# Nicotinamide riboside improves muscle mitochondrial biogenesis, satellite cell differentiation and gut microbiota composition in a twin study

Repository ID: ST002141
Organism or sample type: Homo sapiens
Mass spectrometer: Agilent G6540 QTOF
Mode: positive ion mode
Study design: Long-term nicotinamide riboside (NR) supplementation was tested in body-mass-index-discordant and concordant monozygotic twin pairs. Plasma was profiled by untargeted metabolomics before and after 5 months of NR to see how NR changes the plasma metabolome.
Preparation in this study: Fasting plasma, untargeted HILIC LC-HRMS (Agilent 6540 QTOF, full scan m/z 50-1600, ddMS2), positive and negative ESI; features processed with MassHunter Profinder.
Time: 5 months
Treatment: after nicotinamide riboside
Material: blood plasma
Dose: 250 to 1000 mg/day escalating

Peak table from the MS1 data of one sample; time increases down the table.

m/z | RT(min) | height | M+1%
580.432 | 1.24 | 6.4e2 | -
277.200 | 1.24 | 5.2e2 | -
364.141 | 1.24 | 4.7e2 | -
560.310 | 1.25 | 2.0e3 | 27
578.417 | 1.25 | 1.7e3 | 36
337.140 | 1.25 | 8.3e2 | -
179.091 | 1.25 | 7.9e2 | -
612.246 | 1.25 | 6.3e2 | -
195.186 | 1.25 | 6.2e2 | -
363.310 | 1.25 | 5.7e2 | -
710.205 | 1.25 | 4.9e2 | -
733.556 | 1.25 | 4.8e2 | -
721.582 | 1.25 | 4.7e2 | -
665.460 | 1.25 | 4.0e2 | -
139.123 | 1.26 | 1.5e3 | -
105.954 | 1.26 | 1.5e3 | -
719.569 | 1.26 | 1.3e3 | -
451.230 | 1.26 | 8.2e2 | -
181.133 | 1.26 | 8.2e2 | -
621.271 | 1.26 | 7.1e2 | -
688.517 | 1.26 | 6.2e2 | -
351.332 | 1.26 | 6.1e2 | -
532.439 | 1.26 | 5.5e2 | -
785.655 | 1.26 | 5.5e2 | -
398.255 | 1.26 | 5.3e2 | -
119.089 | 1.26 | 5.0e2 | -
227.209 | 1.26 | 4.7e2 | -
672.525 | 1.26 | 4.3e2 | -
558.297 | 1.27 | 1.7e3 | 47
591.320 | 1.27 | 1.4e3 | -
717.554 | 1.27 | 1.3e3 | 41
598.386 | 1.27 | 9.1e2 | -
609.230 | 1.27 | 8.9e2 | -
502.329 | 1.27 | 8.4e2 | 33
158.081 | 1.27 | 7.6e2 | -
601.265 | 1.27 | 7.6e2 | -
1029.683 | 1.27 | 6.3e2 | -
365.344 | 1.27 | 6.1e2 | -
245.195 | 1.27 | 4.9e2 | -
150.127 | 1.27 | 4.7e2 | -
396.354 | 1.27 | 4.4e2 | -
514.300 | 1.27 | 4.2e2 | -
276.195 | 1.28 | 1.1e3 | -
143.117 | 1.28 | 1.0e3 | -
466.331 | 1.28 | 8.3e2 | -
565.564 | 1.28 | 6.6e2 | -
619.258 | 1.28 | 6.1e2 | -
223.217 | 1.28 | 5.1e2 | -
598.317 | 1.28 | 5.1e2 | -
440.383 | 1.28 | 4.8e2 | -
197.128 | 1.28 | 4.6e2 | -
272.232 | 1.28 | 4.4e2 | -
566.452 | 1.29 | 1.9e3 | 33
590.454 | 1.29 | 1.2e3 | 51
282.279 | 1.29 | 9.1e2 | -
364.307 | 1.29 | 5.8e2 | -
74.096 | 1.29 | 5.7e2 | -
542.427 | 1.29 | 4.5e2 | -
1277.897 | 1.29 | 4.0e2 | -
576.400 | 1.29 | 3.8e2 | -
498.289 | 1.30 | 1.5e3 | 25
271.165 | 1.30 | 1.4e3 | -
595.256 | 1.30 | 1.2e3 | -
166.063 | 1.30 | 8.7e2 | -
152.071 | 1.30 | 5.7e2 | -
975.676 | 1.30 | 5.2e2 | -
131.163 | 1.30 | 5.1e2 | -
1253.903 | 1.30 | 4.9e2 | 69
1096.596 | 1.30 | 4.2e2 | -
788.608 | 1.30 | 4.0e2 | -
1013.656 | 1.31 | 1.9e3 | 67
194.118 | 1.31 | 1.4e3 | -
585.229 | 1.31 | 1.1e3 | -
128.082 | 1.31 | 9.7e2 | -
425.366 | 1.31 | 9.2e2 | -
596.262 | 1.31 | 7.6e2 | -
1086.658 | 1.31 | 5.5e2 | -
691.539 | 1.31 | 5.5e2 | -
123.055 | 1.31 | 4.3e2 | -
606.294 | 1.32 | 1.5e3 | -
322.289 | 1.32 | 8.3e2 | -
1062.660 | 1.32 | 7.9e2 | -
147.076 | 1.32 | 5.7e2 | -
592.330 | 1.32 | 5.6e2 | -
193.141 | 1.32 | 5.3e2 | -
243.136 | 1.32 | 4.0e2 | -
167.093 | 1.33 | 1.7e3 | -
1037.654 | 1.33 | 1.1e3 | -
590.378 | 1.33 | 8.8e2 | -
644.495 | 1.33 | 7.9e2 | -
566.321 | 1.34 | 2.4e3 | -
292.159 | 1.34 | 1.2e3 | -
623.287 | 1.34 | 8.8e2 | -
776.514 | 1.34 | 8.0e2 | -
562.326 | 1.35 | 1.4e3 | -
152.022 | 1.35 | 9.6e2 | -
175.988 | 1.35 | 6.9e2 | -
172.119 | 1.36 | 1.9e3 | -
1591.066 | 1.36 | 1.2e3 | 51
219.014 | 1.36 | 5.8e2 | -
474.246 | 1.36 | 4.5e2 | -
506.361 | 1.37 | 1.7e3 | -
536.406 | 1.37 | 1.4e3 | -
136.048 | 1.37 | 1.4e3 | -
302.197 | 1.37 | 1.0e3 | -
1589.053 | 1.37 | 9.2e2 | 83
72.044 | 1.37 | 7.1e2 | -
1098.634 | 1.37 | 5.4e2 | -
672.291 | 1.38 | 1.6e3 | -
1567.069 | 1.38 | 1.6e3 | 66
1587.034 | 1.38 | 8.6e2 | 62
1085.660 | 1.38 | 8.1e2 | -
111.092 | 1.38 | 6.7e2 | -
169.097 | 1.38 | 5.3e2 | -
1003.675 | 1.38 | 4.3e2 | -
396.164 | 1.39 | 2.2e3 | -
416.317 | 1.39 | 1.6e3 | 40
621.272 | 1.39 | 1.1e3 | -
336.312 | 1.39 | 1.0e3 | -
564.309 | 1.39 | 7.6e2 | -
1281.932 | 1.39 | 4.1e2 | -
410.347 | 1.39 | 4.0e2 | -
560.312 | 1.40 | 2.3e3 | 35
330.228 | 1.40 | 1.7e3 | -
217.016 | 1.40 | 1.4e3 | -
151.061 | 1.40 | 1.4e3 | -
333.247 | 1.40 | 8.2e2 | -
1053.685 | 1.40 | 6.4e2 | -
1585.022 | 1.40 | 5.2e2 | -
454.375 | 1.40 | 4.7e2 | -
777.519 | 1.40 | 4.2e2 | -
987.640 | 1.42 | 1.6e3 | 65
1106.614 | 1.42 | 1.0e3 | -
532.337 | 1.42 | 8.8e2 | -
540.307 | 1.42 | 6.5e2 | -
255.147 | 1.42 | 5.9e2 | -
372.239 | 1.42 | 5.4e2 | -
558.294 | 1.43 | 2.4e3 | 42
963.640 | 1.43 | 1.5e3 | 57
1559.002 | 1.43 | 1.2e3 | -
1561.022 | 1.43 | 1.1e3 | 73
578.392 | 1.43 | 8.8e2 | -
271.165 | 1.43 | 7.0e2 | -
1054.633 | 1.43 | 6.9e2 | 92
582.258 | 1.43 | 4.2e2 | -
142.087 | 1.44 | 2.3e3 | -
1080.600 | 1.44 | 1.5e3 | 50
296.147 | 1.44 | 1.2e3 | -
257.114 | 1.44 | 7.2e2 | -
1277.902 | 1.44 | 4.9e2 | -
1279.916 | 1.44 | 4.0e2 | -
1532.992 | 1.45 | 6.0e2 | 112
782.462 | 1.45 | 4.1e2 | -
166.063 | 1.46 | 2.2e3 | -
1030.131 | 1.46 | 1.1e3 | 143
671.323 | 1.46 | 6.1e2 | -
783.462 | 1.46 | 4.6e2 | -
1019.133 | 1.47 | 2.2e3 | -
554.393 | 1.47 | 1.9e3 | 43
1508.988 | 1.47 | 1.7e3 | 95
1044.583 | 1.47 | 1.5e3 | 58
313.275 | 1.47 | 1.3e3 | -
770.462 | 1.47 | 1.0e3 | 126
104.107 | 1.47 | 8.9e2 | -
314.277 | 1.47 | 6.1e2 | -
283.239 | 1.47 | 5.6e2 | -
318.228 | 1.48 | 9.3e2 | -
1253.901 | 1.48 | 9.0e2 | 44
506.322 | 1.48 | 8.9e2 | -
1484.986 | 1.48 | 7.7e2 | 108
498.235 | 1.48 | 6.1e2 | -
1011.638 | 1.49 | 1.7e3 | 55
595.257 | 1.49 | 1.6e3 | 44
208.134 | 1.49 | 1.2e3 | -
476.313 | 1.49 | 1.2e3 | -
480.339 | 1.49 | 9.7e2 | -
203.063 | 1.49 | 6.8e2 | -
300.203 | 1.49 | 4.8e2 | -
259.167 | 1.49 | 4.2e2 | -
1001.662 | 1.50 | 1.1e3 | 54
506.360 | 1.50 | 8.7e2 | -
237.233 | 1.50 | 6.7e2 | -
384.772 | 1.50 | 5.5e2 | -
1035.635 | 1.50 | 4.5e2 | -
532.282 | 1.51 | 1.4e3 | -
574.316 | 1.51 | 8.8e2 | -
999.653 | 1.51 | 4.7e2 | -
504.308 | 1.52 | 1.5e3 | -
384.347 | 1.52 | 1.5e3 | -
336.317 | 1.52 | 9.3e2 | -
364.139 | 1.52 | 5.8e2 | -
515.413 | 1.52 | 5.1e2 | -
316.323 | 1.52 | 5.0e2 | -
631.179 | 1.52 | 4.7e2 | -
835.604 | 1.52 | 4.4e2 | -
673.323 | 1.52 | 4.0e2 | -
492.308 | 1.53 | 2.2e3 | -
148.112 | 1.53 | 5.3e2 | -
214.183 | 1.53 | 4.0e2 | -
630.177 | 1.53 | 4.0e2 | -
